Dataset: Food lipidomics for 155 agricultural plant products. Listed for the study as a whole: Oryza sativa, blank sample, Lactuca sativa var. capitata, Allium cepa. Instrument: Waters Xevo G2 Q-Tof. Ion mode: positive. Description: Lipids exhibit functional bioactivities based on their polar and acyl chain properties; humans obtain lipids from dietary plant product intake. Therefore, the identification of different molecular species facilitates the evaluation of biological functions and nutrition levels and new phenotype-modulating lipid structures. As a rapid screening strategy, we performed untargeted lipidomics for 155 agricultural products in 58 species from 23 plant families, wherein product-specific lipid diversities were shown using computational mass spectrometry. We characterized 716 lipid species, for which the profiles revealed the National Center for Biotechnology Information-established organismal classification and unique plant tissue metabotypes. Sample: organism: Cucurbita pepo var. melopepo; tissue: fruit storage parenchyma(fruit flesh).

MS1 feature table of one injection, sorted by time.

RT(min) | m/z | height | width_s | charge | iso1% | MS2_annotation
6.50 | 936.782 | 8.1e3 | 6 | - | - |
6.50 | 713.547 | 3.2e3 | 9 | - | - |
6.53 | 692.616 | 9.1e4 | 10 | 1 | 50 | DG 40:3, C43H78O5 [M+NH4]+
6.53 | 697.572 | 6.9e3 | 7 | 1 | 39 |
6.53 | 733.646 | 4.6e3 | 14 | 1 | 70 |
6.53 | 675.592 | 3.3e3 | 9 | 1 | 27 |
6.53 | 706.633 | 2.4e3 | 10 | - | - |
6.55 | 1030.787 | 7.2e4 | 6 | 1 | 70 |
6.55 | 1035.745 | 1.0e4 | 6 | 1 | 72 |
6.55 | 1052.718 | 2.3e3 | 8 | - | - |
6.57 | 680.621 | 2.2e3 | 7 | - | - |
6.59 | 712.681 | 2.1e4 | 5 | 1 | 48 | C44H89NO5 [M+H]+
6.59 | 642.600 | 3.6e3 | 10 | - | - |
6.61 | 1056.802 | 1.0e4 | 5 | 1 | 80 |
6.61 | 682.669 | 3.4e3 | 7 | 1 | 56 |
6.65 | 820.715 | 1.0e4 | 5 | 1 | 59 |
6.65 | 1024.796 | 6.5e3 | 6 | 1 | 78 |
6.66 | 694.668 | 1.7e4 | 6 | 1 | 52 |
6.66 | 1029.752 | 2.1e3 | 5 | - | - |
6.73 | 863.671 | 3.6e3 | 4 | 1 | 52 |
6.75 | 858.713 | 1.2e4 | 6 | 1 | 56 |
6.77 | 772.264 | 3.5e3 | 6 | 1 | 62 |
6.78 | 706.632 | 1.5e4 | 9 | 1 | 50 | DG 41:3, C44H80O5 [M+NH4]+
6.78 | 699.589 | 5.5e3 | 9 | 1 | 48 |
6.78 | 814.676 | 1.9e3 | 5 | 1 | 75 |
6.80 | 1050.822 | 2.0e3 | 7 | 1 | 41 |
6.82 | 694.633 | 4.9e4 | 9 | 1 | 46 | DG 40:2, C43H80O5 [M+NH4]+
6.82 | 884.725 | 2.0e3 | 7 | 1 | 63 |
6.83 | 1032.804 | 4.4e4 | 6 | 1 | 69 |
6.83 | 1037.758 | 9.2e3 | 7 | 1 | 63 |
6.83 | 659.595 | 3.5e3 | 7 | 1 | 51 |
6.83 | 735.657 | 2.6e3 | 9 | - | - |
6.83 | 736.663 | 2.1e3 | 8 | - | - |
6.83 | 697.676 | 2.0e3 | 9 | - | - |
6.85 | 697.692 | 2.1e3 | 4 | - | - |
6.86 | 796.714 | 8.8e3 | 7 | 1 | 61 |
6.86 | 1035.804 | 2.0e3 | 9 | - | - |
6.90 | 860.728 | 1.9e4 | 6 | 1 | 63 | C53H98NO7+
6.90 | 866.682 | 2.1e3 | 7 | - | - |
6.91 | 865.691 | 3.5e3 | 7 | - | - |
6.92 | 822.732 | 2.9e3 | 8 | 1 | 63 |
6.92 | 886.744 | 2.1e3 | 4 | - | - |
6.94 | 1059.823 | 3.4e3 | 11 | 1 | 33 |
6.97 | 228.197 | 2.7e3 | 116 | - | - |
6.98 | 1058.820 | 3.7e3 | 11 | - | - |
6.99 | 725.605 | 6.9e3 | 7 | 1 | 49 |
6.99 | 741.581 | 3.2e3 | 8 | - | - |
7.01 | 761.678 | 2.6e3 | 8 | - | - |
7.02 | 720.649 | 4.8e4 | 7 | 1 | 49 | DG 42:3, C45H82O5 [M+NH4]+
7.02 | 670.634 | 8.6e3 | 10 | 1 | 45 |
7.02 | 862.690 | 3.4e3 | 5 | 1 | 65 |
7.06 | 1008.806 | 5.8e4 | 6 | 1 | 65 |
7.06 | 1013.760 | 1.2e4 | 6 | 1 | 65 |
7.06 | 708.653 | 7.8e3 | 8 | 1 | 49 |
7.06 | 1029.735 | 3.7e3 | 6 | - | - |
7.07 | 708.646 | 9.0e3 | 8 | 1 | 42 |
7.08 | 635.599 | 2.0e3 | 4 | - | - |
7.10 | 1034.819 | 1.3e4 | 5 | 1 | 66 |
7.12 | 1039.775 | 4.0e3 | 6 | 1 | 56 |
7.13 | 574.556 | 1.1e4 | 6 | 1 | 49 |
7.13 | 798.726 | 2.6e3 | 8 | 1 | 60 |
7.14 | 296.260 | 2.6e3 | 3 | - | - |
7.15 | 419.317 | 4.9e3 | 9 | - | - |
7.16 | 889.711 | 2.5e3 | 6 | 1 | 35 |
7.16 | 696.640 | 2.5e3 | 6 | 1 | 61 |
7.18 | 888.711 | 3.3e3 | 5 | - | - |
7.19 | 886.746 | 5.6e3 | 5 | - | - |
7.20 | 876.707 | 1.1e4 | 4 | 1 | 68 | C56H94NO6+
7.21 | 517.298 | 2.1e3 | 7 | - | - |
7.22 | 846.291 | 4.5e3 | 3 | 1 | 76 |
7.22 | 887.754 | 3.2e3 | 5 | - | - |
7.22 | 1060.832 | 2.6e3 | 9 | 1 | 75 |
7.25 | 734.665 | 6.1e3 | 8 | 1 | 51 |
7.25 | 846.276 | 3.9e3 | 2 | - | - |
7.27 | 743.594 | 1.9e3 | 6 | - | - |
7.28 | 727.619 | 4.5e3 | 8 | 1 | 39 |
7.29 | 864.705 | 9.8e3 | 6 | 1 | 57 |
7.29 | 690.504 | 2.6e3 | 47 | - | - |
7.31 | 722.665 | 3.2e4 | 7 | 1 | 49 | DG 42:2, C45H84O5 [M+NH4]+
7.31 | 1015.779 | 6.3e3 | 6 | 1 | 60 |
7.32 | 1010.820 | 3.0e4 | 6 | 1 | 66 |
7.32 | 853.678 | 1.0e4 | 7 | 1 | 65 |
7.32 | 901.523 | 4.4e3 | 9 | 1 | 53 |
7.32 | 817.607 | 2.7e3 | 5 | - | - |
7.35 | 812.654 | 9.0e4 | 7 | 1 | 62 |
7.35 | 888.762 | 8.5e3 | 7 | - | - |
7.35 | 903.532 | 4.9e3 | 5 | - | - |
7.35 | 796.625 | 2.7e3 | 7 | - | - |
7.35 | 904.520 | 2.1e3 | 7 | - | - |
7.38 | 768.661 | 1.2e4 | 8 | 1 | 55 |
7.38 | 891.572 | 2.6e3 | 8 | - | - |
7.40 | 890.722 | 9.4e5 | 6 | 1 | 60 |
7.40 | 931.748 | 4.4e4 | 6 | 1 | 73 |
7.40 | 895.680 | 1.6e4 | 8 | 1 | 50 |
7.40 | 911.651 | 9.0e3 | 8 | - | - |
7.40 | 904.739 | 6.5e3 | 8 | 1 | 70 |
7.40 | 1006.805 | 4.3e3 | 6 | - | - |
7.45 | 960.771 | 2.3e3 | 8 | 1 | 50 |
7.47 | 852.707 | 8.4e3 | 7 | 1 | 65 |
7.47 | 1036.834 | 7.5e3 | 6 | 1 | 66 |
